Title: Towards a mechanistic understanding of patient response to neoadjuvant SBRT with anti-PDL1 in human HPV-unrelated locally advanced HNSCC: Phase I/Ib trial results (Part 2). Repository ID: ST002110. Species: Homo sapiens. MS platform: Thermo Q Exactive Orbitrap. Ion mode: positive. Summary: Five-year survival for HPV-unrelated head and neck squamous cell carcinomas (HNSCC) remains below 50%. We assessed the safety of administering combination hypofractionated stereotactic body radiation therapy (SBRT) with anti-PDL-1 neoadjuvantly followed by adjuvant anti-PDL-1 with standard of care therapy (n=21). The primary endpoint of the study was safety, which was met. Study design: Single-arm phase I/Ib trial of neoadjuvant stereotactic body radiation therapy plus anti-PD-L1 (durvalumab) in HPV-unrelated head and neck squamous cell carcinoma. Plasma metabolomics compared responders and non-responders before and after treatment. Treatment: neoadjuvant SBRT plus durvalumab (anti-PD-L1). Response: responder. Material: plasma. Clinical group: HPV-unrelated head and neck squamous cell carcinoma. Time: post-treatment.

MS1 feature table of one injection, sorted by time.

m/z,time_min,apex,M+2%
120.068,1.79,1.4e5,-
112.039,1.79,1.4e5,-
492.992,1.79,1.3e5,-
108.068,1.79,1.2e5,-
161.082,1.79,1.2e5,-
168.011,1.79,1.1e5,-
237.169,1.79,2.5e5,-
134.984,1.79,2.2e5,-
275.494,1.79,2.0e5,-
482.997,1.79,1.8e5,-
298.222,1.79,1.2e5,-
100.050,1.79,1.2e5,-
103.050,1.79,1.0e5,-
281.195,1.80,4.4e5,-
552.980,1.80,3.5e5,-
276.495,1.80,3.2e5,-
511.955,1.80,2.8e5,-
378.975,1.80,2.2e5,-
167.070,1.80,2.0e5,-
277.493,1.80,1.6e5,-
330.227,1.80,1.6e5,-
500.093,1.80,1.5e5,-
386.274,1.80,3.8e5,-
342.248,1.80,3.5e5,-
257.168,1.80,2.0e5,-
549.981,1.80,1.7e5,-
551.982,1.80,1.7e5,-
179.106,1.80,1.6e5,-
363.237,1.80,1.0e5,-
293.097,1.80,7.0e4,-
301.118,1.81,4.4e5,-
430.300,1.81,3.7e5,-
201.112,1.81,3.6e5,-
239.091,1.81,3.5e5,-
211.144,1.81,3.4e5,-
204.123,1.81,2.8e5,-
124.087,1.81,2.6e5,-
300.216,1.81,2.3e5,-
272.956,1.81,2.2e5,-
474.327,1.81,1.9e5,-
207.101,1.81,1.9e5,-
302.102,1.81,1.7e5,-
93.037,1.81,1.6e5,-
150.128,1.81,1.6e5,-
115.088,1.81,1.4e5,-
546.933,1.81,1.4e5,-
200.012,1.81,1.4e5,-
183.101,1.81,1.3e5,-
227.175,1.81,1.3e5,-
518.353,1.81,1.3e5,-
241.104,1.81,1.2e5,-
242.982,1.81,1.2e5,-
547.930,1.81,1.2e5,-
69.045,1.81,1.1e5,-
117.959,1.81,9.9e4,-
169.977,1.81,9.6e4,-
86.060,1.81,8.3e4,-
149.988,1.81,7.2e4,-
242.034,1.81,6.8e4,-
149.096,1.81,6.1e4,-
119.090,1.81,5.8e4,-
167.998,1.81,4.5e5,-
134.060,1.81,4.2e5,-
271.959,1.81,3.7e5,-
198.017,1.81,2.9e5,-
172.133,1.81,2.9e5,-
214.143,1.81,2.2e5,-
227.010,1.81,1.9e5,-
141.994,1.81,1.7e5,-
167.013,1.81,1.6e5,-
139.018,1.81,1.5e5,-
183.020,1.81,1.2e5,-
140.991,1.81,1.2e5,-
138.995,1.81,1.2e5,-
248.167,1.81,1.1e5,-
123.040,1.81,9.9e4,-
137.987,1.81,9.3e4,-
268.961,1.81,9.2e4,-
182.022,1.81,9.1e4,-
171.100,1.81,8.7e4,-
100.513,1.81,8.3e4,-
128.951,1.81,7.1e4,-
192.022,1.81,6.0e4,-
171.034,1.81,5.9e4,-
186.221,1.82,2.8e5,-
264.950,1.82,1.6e5,-
110.522,1.82,1.5e5,-
284.206,1.82,1.3e5,-
126.972,1.82,1.1e5,-
338.885,1.82,1.0e5,-
195.138,1.82,8.1e4,-
143.107,1.82,7.4e4,-
177.102,1.82,6.8e4,-
398.326,1.83,3.2e5,-
153.993,1.83,2.9e5,-
91.504,1.83,2.0e5,-
217.979,1.83,2.0e5,-
178.990,1.83,1.5e5,-
177.127,1.83,1.3e5,-
388.196,1.83,8.4e4,-
